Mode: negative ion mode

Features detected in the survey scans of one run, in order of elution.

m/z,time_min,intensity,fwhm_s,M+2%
220.835,6.58,9.1e0,7,-
340.864,6.58,6.1e0,13,-
305.788,6.60,1.2e1,7,-
192.887,6.61,5.1e0,12,-
146.938,6.63,1.1e1,17,-
661.254,6.65,1.3e1,4,-
697.200,6.65,3.0e0,8,-
125.872,6.65,2.1e0,8,-
598.260,6.67,1.4e1,7,-
308.787,6.67,1.0e1,13,-
180.840,6.67,7.6e0,12,-
617.242,6.67,6.1e0,6,-
187.891,6.67,5.5e0,8,-
190.885,6.68,1.1e1,9,-
300.798,6.70,8.1e0,7,-
140.901,6.72,1.7e1,42,-
142.881,6.72,7.3e0,8,-
250.946,6.73,1.7e1,8,-
436.039,6.73,1.0e1,5,-
188.887,6.77,1.0e1,6,-
259.829,6.78,9.1e0,10,-
174.864,6.80,8.1e0,7,-
242.861,6.80,6.1e0,7,-
296.806,6.80,6.1e0,10,-
270.863,6.82,1.0e1,15,-
112.986,6.82,6.1e0,8,-
534.697,6.82,6.1e0,5,-
307.784,6.84,9.4e0,31,-
102.933,6.84,8.1e0,4,-
306.783,6.85,1.1e1,8,-
486.232,6.85,6.1e0,5,-
301.779,6.87,1.0e1,10,-
303.781,6.87,7.5e0,8,-
137.009,6.89,1.8e1,18,-
176.854,6.89,1.3e1,6,-
316.755,6.89,4.1e0,8,-
407.087,6.90,1.5e1,9,-
246.856,6.90,7.1e0,7,-
146.936,6.92,8.1e0,5,-
158.895,6.97,2.5e1,19,-
